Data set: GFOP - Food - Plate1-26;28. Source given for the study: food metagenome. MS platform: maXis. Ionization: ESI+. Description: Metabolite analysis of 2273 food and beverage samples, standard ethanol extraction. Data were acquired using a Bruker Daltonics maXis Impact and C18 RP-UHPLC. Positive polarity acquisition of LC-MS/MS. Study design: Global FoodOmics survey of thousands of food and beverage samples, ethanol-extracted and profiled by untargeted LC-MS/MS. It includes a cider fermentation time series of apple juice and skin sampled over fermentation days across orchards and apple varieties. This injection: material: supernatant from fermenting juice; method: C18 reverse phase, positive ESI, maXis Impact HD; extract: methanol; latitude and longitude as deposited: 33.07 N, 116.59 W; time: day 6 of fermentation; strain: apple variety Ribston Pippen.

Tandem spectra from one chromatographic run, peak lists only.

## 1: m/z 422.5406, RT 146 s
- TOP, over 60%: 131.001 / 149.012 / 167.024
- HIGH, 25 to 60%: 147.045
- MID, 5 to 25%: 100.992 / 290.934 / 309.079 / 393.969

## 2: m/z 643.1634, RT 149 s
- TOP, over 60%: 203.034 / 281.044
- HIGH, 25 to 60%: 227.033 / 239.033 / 257.045 / 299.055 / 451.103
- MID, 5 to 25%: 123.045 / 147.042 / 189.052 / 201.055 / 204.035 / 233.046 / 245.046 / 282.047 / 283.056 / 300.061 / 311.054 / 391.081 / 409.096 / 433.091 / 491.123

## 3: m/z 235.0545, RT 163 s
- TOP, over 60%: 147.044
- HIGH, 25 to 60%: 91.055 / 119.049 / 149.013
- MID, 5 to 25%: 98.975 / 112.991 / 116.987 / 120.051 / 124.991 / 131.002 / 134.994 / 143.003 / 148.049 / 161.010 / 164.984 / 167.022 / 170.996 / 179.023 / 189.006
- LOW, up to 5%: 95.086 / 144.082 / 172.077

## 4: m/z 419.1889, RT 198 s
- TOP, over 60%: 419.189
- HIGH, 25 to 60%: 365.149
- MID, 5 to 25%: 131.002 / 149.012 / 149.098 / 158.997 / 177.004 / 192.086 / 227.084 / 237.028 / 328.167 / 366.155 / 417.282
- LOW, up to 5%: 85.028 / 123.116 / 183.080 / 191.142 / 219.019 / 275.088 / 347.134 / 387.114 / 417.212

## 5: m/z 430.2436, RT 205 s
- TOP, over 60%: 216.123
- HIGH, 25 to 60%: 159.065
- MID, 5 to 25%: 99.046 / 102.092 / 115.040 / 123.116 / 217.125 / 242.137 / 267.119 / 303.052 / 430.245
- LOW, up to 5%: 81.069 / 84.081 / 85.030 / 144.064 / 159.118 / 160.068 / 176.094 / 193.063 / 202.110 / 218.126 / 233.116

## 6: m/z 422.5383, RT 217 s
- TOP, over 60%: 131.001 / 149.012
- HIGH, 25 to 60%: 167.022
- MID, 5 to 25%: 58.964 / 98.976 / 116.985 / 118.998 / 153.006 / 177.009 / 183.134 / 202.109 / 247.054 / 273.041 / 287.064 / 313.043 / 393.976

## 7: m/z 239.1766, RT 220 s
- TOP, over 60%: 175.064 / 193.075 / 221.105
- HIGH, 25 to 60%: 120.062 / 203.094 / 207.089
- MID, 5 to 25%: 69.071 / 86.976 / 111.057 / 129.067 / 143.037 / 157.054 / 161.048 / 171.069 / 175.117 / 179.058 / 184.122 / 185.083 / 189.080 / 201.079 / 219.090 / 237.100

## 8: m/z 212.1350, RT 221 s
- TOP, over 60%: 93.020 / 131.001 / 149.012
- HIGH, 25 to 60%: 148.074 / 167.021
- MID, 5 to 25%: 75.012 / 84.016 / 98.976 / 99.020 / 100.991 / 112.991 / 119.001 / 139.070 / 175.064 / 193.076 / 203.093
- LOW, up to 5%: 69.072 / 102.028 / 116.986 / 132.006 / 157.057 / 207.088

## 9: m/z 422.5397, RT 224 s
- TOP, over 60%: 131.001 / 149.013
- HIGH, 25 to 60%: 167.023 / 231.091
- MID, 5 to 25%: 116.988 / 221.110 / 223.095 / 275.081 / 287.065

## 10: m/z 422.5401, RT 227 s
- TOP, over 60%: 131.000 / 149.013
- HIGH, 25 to 60%: 167.022
- MID, 5 to 25%: 112.990 / 351.962 / 377.022 / 393.970

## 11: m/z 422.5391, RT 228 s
- TOP, over 60%: 131.002 / 149.012
- HIGH, 25 to 60%: 167.024
- MID, 5 to 25%: 98.975 / 112.991 / 145.051 / 165.020 / 202.109 / 235.066 / 318.997 / 393.976

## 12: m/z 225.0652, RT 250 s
- TOP, over 60%: 130.064
- MID, 5 to 25%: 98.977 / 103.055 / 130.018 / 131.000 / 131.068 / 132.082 / 143.073 / 144.076 / 148.027 / 149.013 / 155.997 / 159.090 / 167.022 / 170.061 / 183.091 / 220.046
- LOW, up to 5%: 188.074

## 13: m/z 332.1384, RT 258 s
- TOP, over 60%: 232.122 / 250.133 / 276.111
- HIGH, 25 to 60%: 214.110 / 258.103
- MID, 5 to 25%: 121.102 / 131.001 / 149.013 / 149.061 / 196.100 / 221.106 / 232.091 / 240.087 / 251.135 / 255.139 / 277.119 / 294.084 / 294.122 / 332.141

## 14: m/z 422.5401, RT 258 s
- TOP, over 60%: 149.012 / 276.112 / 332.138
- HIGH, 25 to 60%: 131.002 / 167.023 / 232.120 / 250.133 / 258.098 / 294.125
- MID, 5 to 25%: 98.976 / 112.992 / 202.103 / 240.089 / 277.120 / 288.149 / 329.956 / 331.955 / 333.150 / 393.970 / 415.976

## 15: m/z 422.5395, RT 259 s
- TOP, over 60%: 131.001 / 149.012
- HIGH, 25 to 60%: 167.023
- MID, 5 to 25%: 86.977 / 98.974 / 100.991 / 116.985 / 119.001 / 134.996 / 185.031 / 276.113 / 298.989 / 331.952 / 332.141 / 351.961 / 393.969 / 415.957

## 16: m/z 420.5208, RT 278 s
- TOP, over 60%: 131.002 / 149.012
- HIGH, 25 to 60%: 167.022
- MID, 5 to 25%: 98.974 / 100.990 / 169.022 / 185.033 / 391.981 / 415.976

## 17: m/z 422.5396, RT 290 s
- TOP, over 60%: 131.001 / 149.012 / 167.023
- MID, 5 to 25%: 98.977 / 112.991 / 116.985 / 119.000 / 134.997 / 239.043 / 274.930 / 287.946 / 331.955 / 333.958 / 393.969 / 415.971

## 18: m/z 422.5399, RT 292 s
- TOP, over 60%: 131.002 / 149.011
- HIGH, 25 to 60%: 144.080 / 167.023
- MID, 5 to 25%: 98.975 / 112.992 / 119.002 / 151.009 / 329.957 / 331.952 / 393.976 / 415.974

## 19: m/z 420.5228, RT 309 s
- TOP, over 60%: 131.001 / 149.011
- HIGH, 25 to 60%: 167.022
- MID, 5 to 25%: 56.968 / 86.973 / 98.975 / 100.990 / 112.991 / 116.986 / 134.994 / 151.005 / 168.028 / 223.048 / 257.054 / 351.969 / 393.970 / 413.968 / 415.971

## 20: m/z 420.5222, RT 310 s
- TOP, over 60%: 131.001 / 149.012
- HIGH, 25 to 60%: 167.022
- MID, 5 to 25%: 98.978 / 112.991 / 185.035 / 220.030 / 223.051 / 393.969 / 413.974

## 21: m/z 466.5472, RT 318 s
- TOP, over 60%: 98.976 / 133.064 / 239.042
- HIGH, 25 to 60%: 124.991 / 128.985 / 131.001 / 134.995 / 149.011 / 158.995 / 161.011 / 167.026 / 170.994 / 189.005 / 221.034 / 287.999

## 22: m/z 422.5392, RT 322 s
- TOP, over 60%: 131.001 / 149.013 / 167.022
- MID, 5 to 25%: 58.963 / 98.976 / 112.991 / 116.986 / 118.996 / 153.006 / 331.952 / 351.959 / 377.021 / 393.971 / 413.967 / 415.966

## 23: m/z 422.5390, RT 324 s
- TOP, over 60%: 131.002 / 149.012
- HIGH, 25 to 60%: 167.023
- MID, 5 to 25%: 98.974 / 112.993 / 118.999 / 168.031 / 237.029 / 289.941 / 290.926 / 331.956 / 393.977 / 395.963 / 413.980 / 415.976
- LOW, up to 5%: 223.054

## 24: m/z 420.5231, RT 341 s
- TOP, over 60%: 131.002 / 149.011 / 167.023
- MID, 5 to 25%: 98.974 / 100.989 / 112.991 / 223.045 / 393.970

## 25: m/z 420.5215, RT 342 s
- TOP, over 60%: 131.001 / 149.012
- HIGH, 25 to 60%: 167.022
- MID, 5 to 25%: 119.002 / 331.945 / 351.963 / 377.037 / 393.974 / 415.978

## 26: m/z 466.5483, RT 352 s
- TOP, over 60%: 98.975 / 110.975 / 116.986 / 149.011 / 170.996 / 189.006
- HIGH, 25 to 60%: 131.001 / 289.948

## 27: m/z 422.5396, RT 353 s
- TOP, over 60%: 131.001 / 149.011
- HIGH, 25 to 60%: 167.024
- MID, 5 to 25%: 98.977 / 100.990 / 112.992 / 132.003 / 134.995 / 189.009 / 221.031 / 223.050 / 233.041 / 289.942 / 318.995 / 331.958 / 333.946 / 351.952 / 393.971 / 413.971 / 415.984

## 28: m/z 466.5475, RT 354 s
- TOP, over 60%: 98.974 / 131.002 / 149.012
- HIGH, 25 to 60%: 116.985 / 167.026 / 189.009 / 191.022 / 221.033 / 239.043

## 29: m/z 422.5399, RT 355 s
- TOP, over 60%: 131.001 / 149.012 / 167.023
- MID, 5 to 25%: 98.975 / 134.996 / 239.045 / 245.937 / 285.951 / 331.958 / 351.960 / 371.961 / 393.970 / 413.975 / 415.974

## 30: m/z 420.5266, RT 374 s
- TOP, over 60%: 131.001 / 149.012
- HIGH, 25 to 60%: 167.022
- MID, 5 to 25%: 98.977 / 100.990 / 116.986 / 170.995 / 177.008 / 223.049 / 239.042 / 245.942 / 331.958 / 373.967 / 393.973 / 395.967 / 413.975 / 415.975
